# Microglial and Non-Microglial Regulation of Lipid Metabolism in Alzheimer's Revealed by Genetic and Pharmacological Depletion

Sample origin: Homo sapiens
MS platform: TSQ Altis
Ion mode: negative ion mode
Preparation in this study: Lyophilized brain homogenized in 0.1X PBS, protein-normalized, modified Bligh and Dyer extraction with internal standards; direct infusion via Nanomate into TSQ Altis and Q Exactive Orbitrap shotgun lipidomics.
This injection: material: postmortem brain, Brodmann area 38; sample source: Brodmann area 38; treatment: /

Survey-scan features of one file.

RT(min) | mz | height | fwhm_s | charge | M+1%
0.05 | 684.1 | 6.1e4 | 10 | - | -
0.08 | 770.2 | 9.5e4 | 8 | - | -
0.08 | 856.4 | 7.2e4 | 5 | - | -
0.08 | 976.0 | 6.6e4 | 8 | - | -
0.09 | 730.2 | 8.6e4 | 6 | - | -
0.09 | 883.9 | 7.8e4 | 7 | - | -
0.09 | 864.3 | 5.5e4 | 7 | - | -
0.09 | 911.5 | 5.2e4 | 7 | - | -
0.09 | 761.1 | 4.2e4 | 5 | - | -
0.11 | 801.1 | 7.9e4 | 7 | - | -
0.11 | 736.9 | 7.5e4 | 5 | - | -
0.11 | 946.9 | 7.1e4 | 3 | 1 | 87
0.11 | 900.3 | 7.0e4 | 5 | - | -
0.11 | 721.4 | 6.6e4 | 14 | - | -
0.11 | 786.3 | 5.2e4 | 8 | - | -
0.12 | 775.0 | 1.1e5 | 5 | - | -
0.12 | 679.2 | 8.6e4 | 6 | - | -
0.12 | 899.1 | 6.0e4 | 8 | - | -
0.12 | 935.4 | 5.7e4 | 7 | - | -
0.12 | 990.5 | 5.3e4 | 12 | - | -
0.12 | 895.6 | 5.1e4 | 10 | - | -
0.13 | 772.2 | 6.0e4 | 5 | - | -
0.13 | 651.5 | 4.8e4 | 9 | - | -
0.13 | 667.2 | 4.6e4 | 6 | - | -
0.15 | 755.3 | 7.3e4 | 6 | - | -
0.15 | 939.5 | 7.2e4 | 15 | - | -
0.15 | 924.6 | 7.0e4 | 24 | - | -
0.15 | 734.1 | 6.8e4 | 18 | - | -
0.15 | 643.0 | 6.3e4 | 7 | - | -
0.15 | 930.2 | 6.2e4 | 10 | - | -
0.15 | 659.9 | 6.0e4 | 11 | - | -
0.15 | 983.6 | 5.5e4 | 11 | - | -
0.15 | 947.6 | 5.1e4 | 9 | - | -
0.15 | 978.4 | 4.5e4 | 10 | - | -
0.16 | 913.7 | 9.1e4 | 11 | - | -
0.16 | 726.2 | 8.7e4 | 5 | - | -
0.16 | 600.3 | 8.4e4 | 5 | - | -
0.16 | 944.9 | 7.6e4 | 9 | - | -
0.16 | 623.3 | 6.7e4 | 35 | - | -
0.16 | 733.3 | 6.5e4 | 7 | - | -
0.16 | 996.1 | 5.6e4 | 4 | - | -
0.16 | 885.0 | 5.4e4 | 8 | - | -
0.17 | 949.2 | 9.1e4 | 12 | - | -
0.17 | 843.8 | 8.7e4 | 30 | - | -
0.17 | 918.7 | 8.2e4 | 27 | - | -
0.17 | 602.8 | 7.5e4 | 12 | - | -
0.17 | 828.4 | 7.0e4 | 10 | - | -
0.17 | 905.2 | 6.8e4 | 9 | - | -
0.17 | 933.8 | 6.6e4 | 16 | - | -
0.17 | 957.5 | 6.4e4 | 3 | 1 | 82
0.17 | 712.0 | 6.3e4 | 10 | - | -
0.17 | 902.3 | 6.3e4 | 6 | - | -
0.17 | 903.0 | 6.0e4 | 5 | - | -
0.17 | 955.5 | 5.6e4 | 11 | - | -
0.17 | 936.4 | 5.4e4 | 6 | - | -
0.19 | 717.5 | 9.2e4 | 13 | - | -
0.19 | 683.6 | 8.7e4 | 34 | - | -
0.19 | 876.9 | 8.0e4 | 23 | - | -
0.20 | 722.8 | 1.4e5 | 6 | - | -
0.20 | 601.3 | 1.0e5 | 7 | - | -
0.20 | 821.1 | 9.7e4 | 6 | - | -
0.20 | 813.1 | 7.5e4 | 9 | - | -
0.20 | 959.5 | 7.4e4 | 7 | - | -
0.20 | 660.9 | 7.1e4 | 15 | - | -
0.20 | 830.3 | 6.8e4 | 9 | - | -
0.20 | 642.1 | 6.1e4 | 11 | - | -
0.20 | 610.5 | 4.9e4 | 10 | - | -
0.21 | 728.9 | 1.7e5 | 10 | - | -
0.21 | 842.6 | 1.1e5 | 5 | - | -
0.21 | 884.4 | 8.7e4 | 6 | - | -
0.21 | 943.0 | 8.7e4 | 28 | 1 | 55
0.21 | 826.2 | 8.6e4 | 6 | - | -
0.21 | 896.8 | 7.2e4 | 7 | - | -
0.21 | 861.9 | 6.8e4 | 10 | - | -
0.21 | 653.9 | 6.2e4 | 9 | - | -
0.21 | 947.1 | 6.2e4 | 6 | - | -
0.21 | 662.5 | 5.7e4 | 10 | - | -
0.21 | 893.4 | 5.4e4 | 7 | - | -
0.23 | 747.8 | 1.8e5 | 6 | - | -
0.23 | 708.1 | 1.0e5 | 9 | - | -
0.23 | 725.8 | 9.1e4 | 10 | - | -
0.23 | 628.7 | 8.1e4 | 13 | - | -
0.23 | 818.0 | 6.3e4 | 6 | - | -
0.23 | 815.4 | 6.3e4 | 8 | - | -
0.23 | 988.9 | 6.2e4 | 5 | - | -
0.23 | 996.4 | 6.1e4 | 7 | - | -
0.23 | 962.8 | 5.7e4 | 5 | - | -
0.23 | 632.9 | 5.5e4 | 10 | - | -
0.24 | 758.9 | 1.4e5 | 11 | - | -
0.24 | 761.2 | 9.7e4 | 7 | - | -
0.24 | 953.1 | 7.7e4 | 6 | - | -
0.24 | 941.6 | 7.7e4 | 7 | - | -
0.24 | 969.6 | 6.8e4 | 19 | - | -
0.24 | 951.6 | 6.1e4 | 11 | - | -
0.24 | 663.4 | 5.8e4 | 18 | - | -
0.25 | 821.6 | 1.2e5 | 30 | - | -
0.25 | 719.6 | 8.4e4 | 14 | - | -
0.25 | 736.7 | 8.2e4 | 11 | - | -
0.25 | 672.4 | 7.5e4 | 6 | - | -
0.25 | 652.4 | 7.2e4 | 7 | - | -
0.25 | 625.4 | 6.8e4 | 18 | - | -
0.25 | 962.4 | 6.5e4 | 6 | - | -
0.25 | 646.1 | 6.4e4 | 21 | - | -
0.25 | 927.1 | 5.9e4 | 16 | - | -
0.25 | 912.4 | 5.4e4 | 9 | - | -
0.25 | 981.5 | 5.1e4 | 9 | - | -
0.27 | 797.6 | 1.7e5 | 14 | - | -
0.27 | 693.4 | 1.5e5 | 3 | - | -
0.27 | 714.3 | 1.2e5 | 15 | - | -
0.27 | 862.7 | 1.1e5 | 30 | - | -
0.27 | 619.2 | 1.0e5 | 21 | - | -
0.27 | 842.3 | 1.0e5 | 5 | - | -
0.27 | 965.5 | 8.9e4 | 8 | - | -
0.27 | 847.7 | 8.7e4 | 4 | - | -
0.27 | 870.4 | 7.6e4 | 11 | 1 | 76
0.27 | 604.3 | 7.3e4 | 8 | - | -
0.27 | 901.4 | 6.8e4 | 12 | - | -
0.27 | 668.6 | 6.4e4 | 14 | - | -
0.27 | 654.3 | 6.3e4 | 21 | - | -
0.27 | 608.1 | 6.0e4 | 3 | - | -
0.27 | 932.3 | 5.7e4 | 10 | - | -
0.27 | 991.7 | 5.5e4 | 13 | - | -
0.27 | 634.0 | 5.4e4 | 12 | - | -
0.27 | 861.3 | 5.3e4 | 6 | - | -
0.27 | 997.6 | 5.1e4 | 7 | - | -
0.27 | 657.3 | 4.5e4 | 10 | - | -
0.28 | 658.3 | 1.0e5 | 11 | - | -
0.28 | 741.6 | 9.1e4 | 6 | - | -
0.28 | 799.3 | 9.1e4 | 12 | - | -
0.28 | 705.1 | 7.8e4 | 10 | - | -
0.28 | 665.2 | 6.6e4 | 38 | - | -
0.28 | 968.5 | 5.4e4 | 6 | - | -
0.29 | 784.7 | 1.7e5 | 13 | - | -
0.29 | 724.5 | 1.5e5 | 10 | - | -
0.29 | 682.2 | 8.1e4 | 17 | - | -
0.29 | 902.3 | 8.0e4 | 4 | 1 | 81
0.29 | 680.2 | 7.6e4 | 12 | - | -
0.29 | 872.6 | 7.1e4 | 22 | - | -
0.29 | 985.6 | 6.6e4 | 19 | - | -
0.29 | 925.6 | 6.1e4 | 6 | - | -
0.31 | 787.7 | 1.2e5 | 34 | - | -
0.31 | 905.9 | 9.0e4 | 12 | - | -
0.31 | 920.2 | 7.8e4 | 16 | - | -
0.31 | 976.2 | 6.1e4 | 35 | - | -
0.31 | 971.1 | 5.9e4 | 8 | - | -
0.31 | 964.0 | 5.7e4 | 10 | - | -
0.31 | 627.2 | 5.6e4 | 18 | - | -
0.32 | 743.7 | 1.6e5 | 22 | - | -
0.32 | 998.7 | 8.3e4 | 7 | - | -
0.32 | 856.7 | 8.2e4 | 15 | - | -
0.32 | 905.5 | 7.5e4 | 36 | - | -
0.32 | 996.9 | 6.7e4 | 25 | - | -
0.32 | 622.0 | 5.2e4 | 4 | - | -
0.32 | 649.5 | 5.2e4 | 10 | - | -
0.33 | 684.1 | 1.6e5 | 3 | - | -
0.33 | 742.1 | 1.2e5 | 4 | - | -
0.33 | 754.7 | 1.2e5 | 11 | - | -
0.33 | 673.5 | 7.5e4 | 10 | - | -
0.33 | 713.0 | 7.5e4 | 22 | - | -
0.33 | 929.7 | 7.3e4 | 20 | - | -
0.33 | 928.5 | 7.2e4 | 10 | - | -
0.33 | 629.5 | 7.2e4 | 14 | - | -
0.33 | 947.8 | 6.7e4 | 3 | - | -
0.33 | 957.6 | 5.8e4 | 6 | - | -
0.33 | 612.0 | 5.6e4 | 19 | - | -
0.33 | 636.2 | 5.4e4 | 27 | - | -
0.33 | 959.3 | 5.2e4 | 8 | - | -
0.33 | 666.8 | 5.0e4 | 10 | - | -
0.33 | 942.4 | 4.8e4 | 10 | - | -
0.33 | 650.7 | 4.1e4 | 8 | - | -
0.35 | 909.2 | 8.4e4 | 9 | - | -
0.35 | 656.9 | 6.0e4 | 9 | - | -
0.35 | 671.3 | 5.9e4 | 6 | - | -
0.35 | 677.2 | 5.7e4 | 9 | - | -
0.36 | 675.5 | 8.6e4 | 25 | - | -
0.36 | 878.9 | 8.1e4 | 15 | - | -
0.36 | 639.2 | 7.4e4 | 15 | - | -
0.36 | 828.3 | 6.5e4 | 7 | - | -
0.36 | 990.2 | 6.2e4 | 10 | - | -
0.36 | 901.9 | 5.6e4 | 10 | - | -
0.36 | 622.4 | 5.4e4 | 22 | - | -
0.37 | 911.0 | 8.9e4 | 7 | - | -
0.37 | 915.7 | 8.8e4 | 9 | - | -
0.37 | 867.5 | 8.4e4 | 20 | - | -
0.37 | 973.4 | 6.2e4 | 26 | - | -
0.37 | 855.3 | 6.2e4 | 14 | - | -
0.37 | 620.7 | 6.2e4 | 21 | - | -
0.37 | 962.3 | 6.1e4 | 5 | - | -
0.37 | 919.6 | 5.6e4 | 22 | - | -
0.37 | 654.8 | 5.6e4 | 5 | - | -
0.39 | 798.6 | 1.4e5 | 20 | - | -
0.39 | 874.6 | 8.9e4 | 33 | - | -
0.39 | 620.2 | 8.2e4 | 15 | - | -
0.39 | 907.1 | 7.8e4 | 12 | - | -
0.39 | 673.3 | 7.1e4 | 21 | - | -
0.39 | 922.3 | 6.4e4 | 18 | - | -
0.39 | 664.7 | 6.2e4 | 11 | - | -
0.39 | 603.9 | 5.7e4 | 6 | - | -
0.39 | 932.8 | 5.4e4 | 12 | - | -
0.40 | 785.7 | 9.6e4 | 22 | - | -
